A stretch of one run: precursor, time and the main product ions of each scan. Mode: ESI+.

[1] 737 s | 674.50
strong (>30%): 664.3115 665.3090
medium (5-30%): 315.1125 488.2742 489.2908 651.2612 651.3404 652.2803 657.2284 661.2516 662.2628 666.2984 667.3276 669.3349

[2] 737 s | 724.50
strong (>30%): 499.1112 702.2679 703.1950 704.2042 721.2194
medium (5-30%): 526.2255 703.3247 704.2661 705.2829 708.3756 709.3592 710.1735 714.3313 722.2098

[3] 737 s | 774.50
strong (>30%): 731.6996 752.1713 753.3439 754.3876 755.3997 757.3559 759.2362 761.4152 764.4952 769.4045 771.4031
medium (5-30%): 765.3585 766.2137 770.3933

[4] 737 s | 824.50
strong (>30%): 438.0355 777.6963 804.3069 805.3770 808.4111 810.4152 812.0436 812.2604 812.3965 812.9258 813.4250 814.4547 815.4608 818.7187

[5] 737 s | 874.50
strong (>30%): 853.7388 855.4185 857.4570 858.4708 860.2154 860.4661 861.1600 871.2153
medium (5-30%): 853.4354 856.2724 861.4451 864.3551 867.9971 872.4811

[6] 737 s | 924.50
strong (>30%): 905.3719 906.2980 906.5083 908.2665 908.8520 910.2261 911.5454 912.4828 912.6075 912.7461 913.4784 915.4601 920.3177 920.8566

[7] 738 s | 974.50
strong (>30%): 953.5344 959.8171 960.1165 960.5345 963.3859 963.5506 965.5440 967.4758 968.3157 969.9886 970.3011 971.6321 971.9399 972.9893

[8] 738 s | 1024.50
strong (>30%): 1004.7951 1007.0949 1007.5941 1008.0019 1009.0343 1009.5516 1010.2590 1010.3997 1011.9240 1014.8049 1015.1757 1015.6449 1017.3330 1019.5359

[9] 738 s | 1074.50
strong (>30%): 366.1441 1051.4656 1051.7551 1052.2979 1053.0411 1054.2532 1055.0989 1056.4247 1056.5111 1056.8489 1058.2849 1063.2733 1064.0365 1065.6436

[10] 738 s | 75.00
strong (>30%): 59.0497
medium (5-30%): 53.0023 53.0414 58.0718 60.0534 60.0797 61.0279 69.0474
weak (<5%): 51.0231 67.0516 72.0439

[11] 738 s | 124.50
strong (>30%): 58.0653 59.0495 118.0858
medium (5-30%): 55.0543 59.0731 65.0394 69.0693 72.0819 73.0658 83.0479 107.0753 108.0830 109.0110 121.0277

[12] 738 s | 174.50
strong (>30%): 73.0625 84.9586 91.0528 93.0664 105.0679 121.0309 127.0542 135.0396 149.0220 153.0751 160.0858 162.1094 163.0373 170.0957

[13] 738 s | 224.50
strong (>30%): 81.0690 83.0861 95.0865 149.0236 163.1488 177.1304 180.1735 205.1593 208.1702
medium (5-30%): 69.0691 159.0645 161.1321 181.1588 220.1842

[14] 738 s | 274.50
strong (>30%): 149.0230
medium (5-30%): 121.0283 150.0255 151.0756 191.0847 205.0847 266.1712
weak (<5%): 57.0684 183.0427 228.2332 247.1269 252.1347 257.0571 267.1735

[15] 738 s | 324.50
strong (>30%): 314.2331
medium (5-30%): 85.0288 227.1179 241.0974 255.1113 255.1570 269.1297 283.1090 287.1397 297.1218 315.1349 315.2355 316.1387
weak (<5%): 112.8956

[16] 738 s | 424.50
strong (>30%): 400.0818 401.0804 402.0747 414.3002
medium (5-30%): 92.0507 152.0705 168.0665 185.0528 185.1181 304.0906 336.1181 337.1185 412.2781 421.2250

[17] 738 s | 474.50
strong (>30%): 341.0190 429.0927 445.1266 446.1267 447.1267 457.1891 463.2630 470.2716
medium (5-30%): 342.0237 430.0882 443.1772 462.1710 463.1748 469.1754

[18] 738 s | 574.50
strong (>30%): 357.2763 551.2626
medium (5-30%): 356.2936 358.2859 389.2671 552.2640 553.2383 554.2858 555.2455 555.3056 557.3826 558.3828 567.2584 571.2728

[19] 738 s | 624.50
strong (>30%): 414.3000 415.3016 432.3094 450.3224 610.1828
medium (5-30%): 355.0703 433.3174 451.3195 472.3011 590.3334 607.2849 608.3223 609.3200 611.1882

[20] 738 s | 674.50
strong (>30%): 664.3118 665.3126
medium (5-30%): 488.2738 489.2790 651.2981 653.3278 657.2399 666.3103 667.3198
weak (<5%): 315.1169 429.0915 668.2591 669.3122 670.2905

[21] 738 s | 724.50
strong (>30%): 702.2695 703.2013 703.2666 704.2202 704.2690 704.4422 721.2121
medium (5-30%): 499.1127 705.3096 706.2065 713.3710 718.2279 719.2072 722.3481

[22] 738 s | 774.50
strong (>30%): 724.2448 731.6911 740.2217 752.4009 758.2216 759.2503 760.2150 760.4102 761.2188 763.3959 764.4432 769.4146 770.3543 772.2986

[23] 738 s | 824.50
strong (>30%): 438.0312 745.3070 788.3979 801.4918 807.6909 808.4344 808.5017 809.3778 812.9453 813.4005 815.1970 815.4332 818.4357 818.7266

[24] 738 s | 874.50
strong (>30%): 796.3973 854.6711 855.0386 855.7650 856.1141 856.5102 857.4576 858.4692 860.0068 860.2556 862.4631 864.2394 869.9394 872.5126

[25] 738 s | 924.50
strong (>30%): 900.9013 903.5037 908.2280 908.5884 910.0191 911.3101 912.6505 912.9766 913.8945 916.8839 917.4615 917.8157 922.5096 924.4980

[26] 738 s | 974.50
strong (>30%): 953.6617 957.3870 957.6602 959.4839 963.2383 963.3788 965.3985 965.5223 966.2502 968.1901 969.2691 970.0157 971.4085 972.5782

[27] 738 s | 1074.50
strong (>30%): 1052.2804 1052.6166 1053.6149 1054.5405 1054.6670 1055.5980 1060.8669 1061.8146 1063.5236 1063.8737 1065.0635 1066.7954 1068.5991 1069.6589

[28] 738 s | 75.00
strong (>30%): 59.0498
medium (5-30%): 53.0020 56.0477 60.0814 61.0361 67.0552 69.0454
weak (<5%): 55.0211 57.0572 60.0425 70.0667 72.0404 72.0814 73.0631

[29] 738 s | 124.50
strong (>30%): 118.0869
medium (5-30%): 58.0651 59.0494 59.0721 65.0396 72.0812 73.0652 81.0683 107.0716 108.0817 119.0886 120.0793 121.0279 122.0971

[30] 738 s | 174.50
strong (>30%): 84.9573 91.0514 105.0697 121.0977 133.0992 135.0439 142.9911 149.0219 157.0950 162.1142 163.0350 163.1243 170.0937 171.1508

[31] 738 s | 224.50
strong (>30%): 95.0860 149.0224 159.0661 165.0584 180.1755 205.1599 208.1701 220.1836
medium (5-30%): 55.0533 69.0691 81.0691 197.1568 209.1628 214.1811

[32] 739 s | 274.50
strong (>30%): 149.0236
medium (5-30%): 150.0257 151.0748 205.0864 266.1762
weak (<5%): 121.0297 152.0780 247.1308 251.1810 253.1399 255.1180 257.2282 265.1830 267.1876

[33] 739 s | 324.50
strong (>30%): 314.2311
medium (5-30%): 85.0267 227.1176 241.0957 255.1113 255.1585 287.1371 297.1227 314.1531 315.1331 315.2330 316.1384 317.1153 319.1240

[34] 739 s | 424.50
strong (>30%): 400.0813 401.0823 402.0752 414.3046
medium (5-30%): 152.0720 304.0923 336.1187 337.1206 403.0794 409.1944 412.2880 413.1313 415.1465 415.3081

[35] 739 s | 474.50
strong (>30%): 341.0139 342.0244 429.0917 445.1247 446.1217 463.2664
medium (5-30%): 73.0461 147.0644 207.0289 221.0840 447.1241 457.1841 462.1851 464.2784

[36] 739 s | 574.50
strong (>30%): 357.2804
medium (5-30%): 343.2627 356.2916 358.2873 375.2877 389.2718 551.2668 553.2559 557.2385 557.3864 561.3078 563.2109 563.3181 568.2612

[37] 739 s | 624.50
strong (>30%): 414.3015 415.3043 432.3122 450.3235
medium (5-30%): 339.2692 355.0719 355.2655 433.3171 451.3228 590.3339 607.2958 608.3431 610.1793 611.1906

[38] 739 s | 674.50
strong (>30%): 664.3068 665.3135
medium (5-30%): 488.2746 489.2825 651.2588 663.2787 666.3054 667.3066
weak (<5%): 529.2117 629.2134 652.2733 653.3318 660.1595 662.3432

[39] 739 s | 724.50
strong (>30%): 702.2608 703.2165 705.2339 721.2057 722.1958
medium (5-30%): 499.1125 701.3766 704.2102 708.2636 709.2748 710.1676 711.1871 711.3376 720.1962

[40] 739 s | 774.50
strong (>30%): 676.3337 731.6821 755.3855 758.1960 758.2367 760.2086 761.2003 761.3511 762.4013 764.0892 769.3889 770.4179 770.5203 772.2593

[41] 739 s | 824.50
strong (>30%): 438.0323 791.4742 801.3592 803.4453 805.3830 808.3151 811.4062 811.4841 812.5275 813.4229 814.4233 817.1079 819.4135 822.3571

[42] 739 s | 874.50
strong (>30%): 660.4447 815.8504 850.4651 853.3901 853.8065 854.4323 855.2878 855.7184 856.0614 856.5407 857.4592 858.4901 860.4503 872.3861

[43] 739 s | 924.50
strong (>30%): 903.4471 907.1113 907.2579 909.3133 909.7595 910.0668 910.2123 911.3356 911.4637 911.7233 912.7710 913.0601 915.4009 915.4574

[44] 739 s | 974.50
strong (>30%): 951.5035 953.9481 960.0889 960.5434 960.9975 961.9884 965.5137 970.6614 971.2083 971.5334 972.1379 972.3884 972.6373 972.7251

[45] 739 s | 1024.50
strong (>30%): 1004.1022 1005.3472 1006.0900 1006.1929 1007.4347 1008.4480 1010.1600 1010.5964 1011.5930 1012.4548 1013.9106 1015.5682 1016.2440 1019.5494

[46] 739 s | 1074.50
strong (>30%): 366.1418 657.2374 1050.6550 1050.8402 1053.5554 1054.3370 1054.5380 1055.5220 1059.0991 1063.5654 1063.8361 1066.0845 1069.4867 1071.5415

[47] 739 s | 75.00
strong (>30%): 59.0494
medium (5-30%): 53.0023 53.0384 60.0826 61.0388 65.0376 69.0437 70.0646
weak (<5%): 51.0206 55.0547 56.0508 60.0536 72.0467

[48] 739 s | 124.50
strong (>30%): 58.0632 118.0848
medium (5-30%): 55.0524 59.0483 59.0714 65.0362 67.0541 72.0792 73.0650 93.0581 109.0135 114.0904 121.0231 121.0977

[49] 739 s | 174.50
strong (>30%): 73.0666 84.9598 93.0695 103.0556 105.0705 107.0511 120.0804 133.0638 135.0469 135.1060 149.0247 162.1128 163.0403 163.1228

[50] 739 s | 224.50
strong (>30%): 95.0855 149.0224 159.0657 161.1312 163.1470 180.1745 197.1518 205.1570 208.1682 220.1820
medium (5-30%): 81.0687 91.0534 93.0692 203.1370

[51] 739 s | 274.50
strong (>30%): 149.0239
medium (5-30%): 150.0284 151.0760 191.0853 205.0859 266.1761
weak (<5%): 57.0701 179.0712 227.1229 229.1286 237.1130 255.1152 257.1677 270.2819

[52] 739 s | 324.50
strong (>30%): 85.0274 314.2304
medium (5-30%): 227.1193 241.0917 255.1126 255.1597 269.1300 283.1071 287.1057 296.1414 297.1190 314.1531 315.1370 315.2319

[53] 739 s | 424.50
strong (>30%): 400.0793 401.0828 402.0749 414.3003
medium (5-30%): 152.0697 321.2633 336.1184 337.1137 405.2215 409.1873 412.2841 413.1252 415.3037 422.0665

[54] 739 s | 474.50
strong (>30%): 341.0183 429.0894 430.0856 445.1207 446.1219 453.2184 457.1867 461.2001 462.1611 463.2632
medium (5-30%): 369.1230 431.0879 457.2555 458.1857

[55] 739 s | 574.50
strong (>30%): 357.2760 553.2452
medium (5-30%): 356.2890 358.2803 373.2687 375.2932 389.2608 551.2585 552.3133 554.2578 556.2631 557.2365 559.2350 563.2514

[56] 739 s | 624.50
strong (>30%): 414.3028 415.3091 432.3135 433.3185 450.3251
medium (5-30%): 355.0741 451.3254 472.3091 590.3351 607.3005 608.3372 609.3340 610.1822 611.1856

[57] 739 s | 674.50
strong (>30%): 664.3145 665.3191
medium (5-30%): 488.2789 651.2723 651.3520 653.3333 666.3130 667.3299
weak (<5%): 429.0899 489.2744 629.2242 647.2382 652.2858 670.3232

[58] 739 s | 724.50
strong (>30%): 702.2706 703.2109 721.2158
medium (5-30%): 499.1230 515.1061 701.3919 704.2046 704.2689 705.2291 707.3738 710.1718 711.3763 721.2983 722.2140

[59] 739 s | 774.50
strong (>30%): 724.2388 731.6833 754.3897 758.2220 758.4390 759.2329 761.8710 763.4019 763.4690 764.2389 767.2440 769.3906 770.4203 771.3989

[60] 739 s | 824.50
strong (>30%): 665.2891 789.4307 795.4319 804.2729 805.3577 806.0057 806.2360 810.3174 810.4975 812.4517 813.4218 818.3000 818.7279 819.4644

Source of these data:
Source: Homo sapiens
Acquired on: TripleTOF 5600+
Sample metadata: method: SWATH positive mode; material: serum; clinical group: NASH with hepatocellular carcinoma
Study: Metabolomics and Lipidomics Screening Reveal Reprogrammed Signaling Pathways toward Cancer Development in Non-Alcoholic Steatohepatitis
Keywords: NASH, HCC, Cancer, Metabolomics
